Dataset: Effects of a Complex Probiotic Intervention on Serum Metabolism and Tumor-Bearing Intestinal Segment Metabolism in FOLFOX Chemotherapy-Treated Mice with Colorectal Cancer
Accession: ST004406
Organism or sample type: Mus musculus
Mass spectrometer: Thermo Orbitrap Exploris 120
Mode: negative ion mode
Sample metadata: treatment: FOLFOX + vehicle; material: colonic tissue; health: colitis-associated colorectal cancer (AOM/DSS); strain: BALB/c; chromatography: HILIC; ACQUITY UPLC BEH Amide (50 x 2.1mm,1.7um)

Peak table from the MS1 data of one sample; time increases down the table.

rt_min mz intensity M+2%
2.63 183.028 3.9e5 -
2.63 634.264 2.4e5 -
2.63 550.172 2.1e5 -
2.63 566.145 1.5e5 -
2.63 503.140 1.2e5 -
2.63 304.096 1.2e5 -
2.63 347.142 1.1e5 -
2.63 130.082 1.0e5 -
2.65 387.052 7.5e5 -
2.65 138.042 5.2e5 -
2.65 403.025 5.1e5 -
2.65 264.034 5.1e5 -
2.65 445.131 2.2e5 -
2.65 386.067 2.1e5 -
2.65 569.120 1.8e5 -
2.65 553.146 1.6e5 -
2.65 485.028 1.5e5 -
2.65 266.025 1.5e5 -
2.65 164.021 1.5e5 -
2.65 673.189 1.4e5 -
2.65 263.050 1.4e5 -
2.65 280.008 1.3e5 -
2.65 402.042 1.2e5 -
2.65 346.037 1.2e5 -
2.65 525.119 1.1e5 -
2.65 469.054 1.1e5 -
2.65 463.037 1.1e5 -
2.65 362.011 1.0e5 -
2.65 509.144 1.0e5 -
2.65 339.036 9.9e4 -
2.65 395.116 9.6e4 -
2.65 461.126 8.3e4 -
2.65 349.011 8.3e4 -
2.65 447.060 7.8e4 -
2.65 176.056 6.7e4 -
2.66 340.020 4.7e5 -
2.66 282.982 3.8e5 -
2.66 116.035 3.6e5 -
2.66 324.042 3.5e5 14
2.66 165.005 2.3e5 -
2.66 488.003 1.7e5 -
2.66 204.013 1.4e5 -
2.66 472.029 1.1e5 -
2.66 272.124 7.9e4 -
2.66 323.059 7.6e4 -
2.66 301.990 7.0e4 -
2.67 327.017 1.5e5 -
2.67 226.057 1.1e5 -
2.67 437.997 8.3e4 -
2.67 364.985 8.0e4 -
2.67 286.015 7.0e4 -
2.68 154.036 8.1e5 -
2.68 272.061 4.5e5 -
2.68 299.072 3.8e5 -
2.68 519.999 8.7e4 -
2.68 217.032 7.5e4 -
2.68 257.238 7.3e4 -
2.69 422.022 2.1e5 -
2.69 406.045 1.6e5 -
2.69 424.995 1.2e5 -
2.69 504.023 1.2e5 -
2.69 409.020 8.8e4 -
2.69 367.960 8.3e4 -
2.69 351.986 7.6e4 -
2.70 130.050 8.3e5 -
2.70 219.048 3.4e5 -
2.70 222.951 3.2e5 -
2.70 156.052 2.4e5 -
2.70 342.994 1.6e5 -
2.70 173.104 7.6e4 -
2.71 181.071 7.7e5 -
2.71 129.030 4.5e5 -
2.71 244.066 4.4e5 -
2.71 223.019 1.6e5 -
2.71 192.958 8.3e4 -
2.71 225.926 7.6e4 -
2.71 166.983 7.2e4 -
2.72 290.054 8.4e5 16
2.72 236.004 4.6e5 -
2.72 86.024 2.3e5 -
2.72 246.020 1.4e5 -
2.72 391.007 9.5e4 -
2.72 404.008 9.4e4 -
2.72 454.060 9.0e4 -
2.72 343.087 7.8e4 -
2.74 242.051 6.0e5 -
2.74 306.032 4.8e5 -
2.74 230.046 4.5e5 -
2.74 360.070 3.1e5 -
2.74 372.057 2.9e5 17
2.74 388.033 2.8e5 -
2.74 233.021 2.5e5 -
2.74 293.029 1.7e5 -
2.74 470.035 1.2e5 -
2.74 357.108 1.1e5 -
2.74 448.043 1.1e5 -
2.74 284.061 1.1e5 -
2.74 375.031 9.1e4 -
2.74 530.045 7.5e4 -
2.74 305.022 7.5e4 -
2.74 486.010 7.3e4 -
2.75 234.975 3.0e5 -
2.75 374.991 2.6e5 -
2.75 301.979 2.5e5 -
2.75 211.001 1.6e5 -
2.75 173.093 1.5e5 -
2.75 258.145 1.4e5 -
2.75 262.954 1.1e5 -
2.75 157.994 1.0e5 -
2.75 119.946 9.6e4 -
2.75 215.032 8.2e4 -
2.75 176.980 8.0e4 -
2.76 283.028 1.0e6 14
2.76 299.005 8.1e5 7
2.76 359.013 7.7e5 13
2.76 203.999 7.0e5 15
2.76 381.006 4.4e5 -
2.76 365.030 3.4e5 15
2.76 441.016 3.2e5 22
2.76 162.939 3.1e5 -
2.76 286.002 3.0e5 -
2.76 361.988 2.4e5 -
2.76 206.974 2.2e5 -
2.76 396.981 2.1e5 -
2.76 463.008 2.0e5 -
2.76 383.980 1.9e5 -
2.76 187.108 1.8e5 -
2.76 456.992 1.8e5 -
2.76 314.979 1.7e5 -
2.76 220.995 1.6e5 -
2.76 478.983 1.5e5 -
2.76 368.005 1.5e5 -
2.76 523.018 1.5e5 -
2.76 425.039 1.5e5 -
2.76 538.993 1.5e5 -
2.76 399.955 1.3e5 -
2.76 447.033 1.2e5 -
2.76 465.982 1.2e5 -
2.76 481.957 1.1e5 -
2.76 236.970 1.1e5 -
2.76 443.989 1.1e5 -
2.76 377.966 8.9e4 -
2.76 379.003 8.2e4 -
2.76 459.966 7.7e4 -
2.76 501.024 7.6e4 -
2.77 343.036 4.4e5 25
2.77 235.973 3.2e5 -
2.77 174.992 2.8e5 -
2.77 116.928 2.2e5 -
2.77 346.011 1.4e5 -
2.77 541.967 7.0e4 -
2.78 137.035 1.0e6 -
2.78 363.997 4.5e5 -
2.78 348.021 4.5e5 -
2.78 203.103 1.3e5 -
2.78 181.000 1.1e5 -
2.79 280.235 6.8e5 -
2.79 417.999 4.4e5 -
2.79 543.011 3.0e5 -
2.79 331.263 2.6e5 -
2.79 267.019 2.6e5 -
2.79 309.279 1.4e5 -
2.79 135.031 1.1e5 -
2.79 281.066 1.0e5 -
2.79 295.227 7.8e4 -
2.80 387.106 5.9e5 -
2.80 664.014 2.4e5 -
2.80 647.044 2.2e5 -
2.80 307.263 1.4e5 -
2.80 292.035 1.2e5 -
2.80 199.071 1.1e5 -
2.80 125.900 1.0e5 -
2.80 433.068 9.0e4 -
2.80 82.029 8.7e4 -
2.80 560.985 7.1e4 -
2.81 811.585 1.1e6 -
2.81 1021.085 7.8e5 51
2.81 79.957 7.3e5 -
2.81 1146.099 5.5e5 46
2.81 947.589 5.3e5 -
2.81 125.006 5.3e5 -
2.81 885.082 4.9e5 -
2.81 1037.059 4.9e5 45
2.81 374.035 4.6e5 -
2.81 956.574 2.7e5 -
2.81 125.004 2.6e5 -
2.81 1162.074 2.5e5 61
2.81 893.068 2.3e5 -
2.81 894.067 2.3e5 -
2.81 83.231 2.3e5 -
2.81 316.033 1.9e5 -
2.81 134.894 1.7e5 -
2.81 1091.577 1.6e5 -
2.81 886.581 1.6e5 -
2.81 959.578 1.6e5 -
2.81 628.056 1.5e5 -
2.81 1029.069 1.4e5 -
2.81 503.042 1.4e5 -
2.81 967.563 1.3e5 -
2.81 1156.080 1.2e5 -
2.81 223.932 1.1e5 -
2.81 158.045 1.0e5 -
2.81 346.080 9.1e4 -
2.81 326.995 8.4e4 -
2.81 161.913 7.9e4 -
2.83 403.101 1.1e6 -
2.83 896.072 9.7e5 37
2.83 327.232 9.4e5 -
2.83 787.031 7.5e5 34
2.83 304.235 6.9e5 -
2.83 912.045 5.5e5 45
2.83 648.038 3.3e5 -
2.83 338.011 2.2e5 -
2.83 211.039 1.3e5 -
2.83 283.255 1.3e5 -
2.83 398.079 8.2e4 -
2.83 560.064 7.9e4 -
2.84 646.045 1.0e6 -
2.84 305.248 5.7e5 -
2.84 181.028 5.1e5 -
2.84 187.002 3.2e5 -
2.84 364.090 2.7e5 -
2.84 1059.037 2.3e5 38
2.84 1043.061 1.9e5 -
2.84 663.019 1.4e5 -
2.84 415.305 1.3e5 -
2.84 105.019 1.3e5 -
2.84 1168.074 1.2e5 -
2.84 206.030 1.1e5 -
2.84 1184.051 1.1e5 -
2.84 417.321 1.0e5 -
2.84 1045.058 9.8e4 -
2.84 244.129 6.7e4 -
2.85 346.989 9.6e5 -
2.85 793.036 3.1e5 43
2.85 668.022 2.7e5 -
2.85 811.006 1.8e5 -
2.85 307.045 1.7e5 -
2.85 413.976 1.5e5 -
2.85 260.022 1.3e5 -
2.85 685.990 1.3e5 -
2.85 304.069 1.2e5 -
2.85 920.047 9.6e4 -
2.86 558.980 7.4e5 24
2.86 433.973 5.5e5 -
2.86 543.001 4.3e5 48
2.86 428.990 4.1e5 -
2.86 683.997 3.9e5 -
2.86 288.973 3.5e5 -
2.86 493.983 3.4e5 -
2.86 478.007 3.1e5 29
2.86 268.015 2.5e5 -
2.86 705.975 2.5e5 -
2.86 574.955 2.5e5 -
2.86 830.987 2.3e5 -
2.86 690.000 1.8e5 -
2.86 353.005 1.8e5 -
2.86 721.951 1.7e5 -
2.86 699.969 1.6e5 -
2.86 329.248 1.3e5 -
2.86 509.958 1.3e5 -
2.86 846.961 1.3e5 -
2.86 815.015 1.1e5 -
2.86 489.000 1.1e5 -
2.86 454.028 1.0e5 -
2.86 322.113 1.0e5 -
2.86 488.977 1.0e5 -
2.86 505.132 9.8e4 -
2.86 810.011 9.7e4 -
2.86 640.979 9.6e4 -
2.86 430.985 8.8e4 -
2.86 553.993 8.6e4 -
2.86 557.074 8.3e4 -
2.86 495.979 8.1e4 -
2.86 415.010 7.6e4 -
2.86 348.984 7.2e4 -
2.86 226.082 6.8e4 -
2.87 417.999 6.0e5 -
2.87 275.031 5.6e5 -
2.87 333.986 5.5e5 17
2.87 134.049 4.3e5 -
2.87 302.072 3.4e5 -
2.87 413.014 3.2e5 -
2.87 227.960 3.1e5 -
2.87 349.963 2.8e5 -
2.87 291.005 2.4e5 -
2.87 335.039 2.4e5 -
2.87 580.970 2.1e5 -
2.87 496.957 1.7e5 -
2.87 271.967 1.6e5 -
2.87 564.996 1.6e5 -
2.87 277.216 1.6e5 -
2.87 444.965 1.5e5 -
2.87 480.981 1.2e5 -
2.87 575.985 1.2e5 -
2.87 596.943 1.2e5 -
2.87 449.947 1.1e5 -
2.87 422.024 9.6e4 -
2.87 301.216 9.1e4 -
2.87 435.970 8.7e4 -
2.87 368.117 7.5e4 -
2.87 473.124 7.2e4 -
2.87 310.995 6.9e4 -
2.88 209.948 8.0e5 16
2.88 258.082 4.6e5 -
2.88 213.012 2.9e5 -
2.88 274.060 2.6e5 -
2.88 221.984 2.5e5 -
2.88 270.046 2.3e5 -
2.88 355.980 1.9e5 -
2.88 286.023 1.9e5 -
2.88 210.038 1.7e5 -
2.88 198.074 1.7e5 -
2.88 323.076 1.5e5 -
2.88 163.999 1.3e5 -
2.88 368.980 1.2e5 -
2.88 518.950 1.2e5 -
2.88 491.997 1.1e5 -
2.88 476.024 9.6e4 -
2.88 214.048 8.2e4 -
2.88 512.933 7.9e4 -
2.88 414.074 6.9e4 -
2.89 206.010 7.1e5 -
2.89 224.958 4.5e5 -
2.89 217.082 4.0e5 -
2.89 284.970 3.3e5 -
2.89 268.993 3.2e5 -
2.89 329.027 2.4e5 -
2.89 510.992 1.4e5 -
2.89 371.954 1.3e5 -
2.89 431.965 1.3e5 -
2.89 267.145 1.2e5 -
2.89 415.989 1.1e5 -
2.89 210.980 1.0e5 -
2.89 345.001 1.0e5 -
2.89 526.968 9.4e4 -
2.89 219.047 9.2e4 -
2.89 495.017 9.1e4 -
2.89 255.046 8.7e4 -
2.89 340.085 8.3e4 -
2.89 270.057 7.5e4 -
2.89 405.013 7.0e4 -
2.89 534.924 6.9e4 -
2.89 356.061 6.7e4 -
2.90 167.020 1.1e6 -
2.90 363.997 5.2e5 17
2.90 348.021 4.7e5 19
2.90 139.026 3.9e5 -
2.90 267.009 3.0e5 -
2.90 366.972 2.0e5 -
2.90 424.007 1.8e5 -
2.90 379.972 1.6e5 -
2.90 350.996 1.5e5 -
2.90 194.905 1.1e5 -
2.90 183.028 9.6e4 -
2.90 408.029 9.4e4 -
2.90 288.012 9.4e4 -
2.90 287.945 9.2e4 -
2.90 284.061 8.2e4 -
2.90 439.984 7.2e4 -
2.90 148.970 6.8e4 -
2.92 445.999 2.5e5 -
2.92 430.024 1.7e5 -
2.92 461.974 1.3e5 -
2.92 180.066 1.3e5 -
2.92 340.020 1.2e5 -
2.92 448.974 1.0e5 -
2.92 324.042 9.7e4 -
2.92 506.009 9.3e4 -
2.92 528.002 8.5e4 -
2.92 464.949 8.1e4 -
2.92 521.985 6.8e4 -
2.93 174.992 2.5e5 -
2.93 116.928 2.2e5 -
2.93 235.953 1.0e5 -
2.93 523.018 1.0e5 -
2.93 543.977 9.2e4 -
2.93 346.011 8.7e4 -
2.93 447.033 8.0e4 -
2.94 219.977 8.5e5 -
2.94 283.028 8.3e5 12
2.94 299.004 7.1e5 -
2.94 203.999 5.3e5 15
2.94 359.013 5.3e5 12
2.94 381.006 3.9e5 13
2.94 343.036 3.4e5 28
2.94 365.030 3.0e5 -
2.94 286.002 2.3e5 -
2.94 441.016 2.1e5 19
2.94 301.979 2.1e5 -
2.94 374.991 2.0e5 -
2.94 222.951 1.9e5 -
2.94 463.008 1.7e5 -
2.94 361.988 1.5e5 -
2.94 456.992 1.5e5 -
2.94 206.974 1.4e5 -
2.94 383.980 1.4e5 -
2.94 236.991 1.3e5 -
2.94 425.039 1.2e5 -
2.94 538.993 1.2e5 -
